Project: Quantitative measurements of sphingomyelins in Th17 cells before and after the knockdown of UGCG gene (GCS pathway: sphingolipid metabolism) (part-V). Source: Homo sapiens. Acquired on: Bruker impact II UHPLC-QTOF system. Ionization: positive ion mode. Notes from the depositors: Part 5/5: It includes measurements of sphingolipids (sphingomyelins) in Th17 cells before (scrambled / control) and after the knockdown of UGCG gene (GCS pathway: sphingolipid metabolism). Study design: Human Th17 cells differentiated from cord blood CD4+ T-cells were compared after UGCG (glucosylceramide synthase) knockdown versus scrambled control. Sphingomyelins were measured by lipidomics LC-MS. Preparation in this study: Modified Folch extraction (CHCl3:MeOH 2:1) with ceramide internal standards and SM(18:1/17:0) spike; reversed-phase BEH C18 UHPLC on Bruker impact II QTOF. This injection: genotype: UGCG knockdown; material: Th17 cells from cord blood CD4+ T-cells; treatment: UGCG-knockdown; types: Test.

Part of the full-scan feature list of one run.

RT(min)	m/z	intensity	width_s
0.04	413.262	4.7e3	8
0.04	679.853	4.2e3	4
0.05	834.848	5.0e3	3
0.05	801.812	4.9e3	3
0.05	733.824	4.8e3	3
0.06	448.860	4.2e3	4
0.07	461.876	4.0e3	4
0.07	666.837	3.7e3	4
0.07	288.919	3.6e3	5
0.08	745.408	4.6e3	4
0.08	670.413	4.5e3	4
0.09	500.988	4.4e3	2
0.09	600.464	3.3e3	3
0.09	644.490	2.5e3	4
0.09	302.142	2.4e3	3
0.09	452.924	2.1e3	2
0.09	316.950	2.0e3	2
0.09	557.440	1.7e3	3
0.09	584.469	1.7e3	3
0.09	425.212	1.6e3	3
0.09	672.521	1.4e3	2
0.09	301.209	1.3e3	2
0.10	468.386	3.2e3	4
0.10	279.156	1.6e3	4
0.10	314.322	1.4e3	3
0.10	249.182	1.4e3	4
0.10	526.427	1.2e3	2
0.10	403.357	1.1e3	2
0.10	360.321	1.0e3	3
0.10	463.337	1.0e3	3
0.10	414.266	1.0e3	4
0.11	391.281	1.0e3	5
0.11	279.227	7.9e2	2
0.11	249.108	7.3e2	2
0.11	483.304	7.3e2	3
0.12	259.021	1.1e3	4
0.12	338.339	9.5e2	4
0.12	261.019	6.8e2	2
0.13	419.313	8.9e2	3
0.14	427.662	9.0e2	5
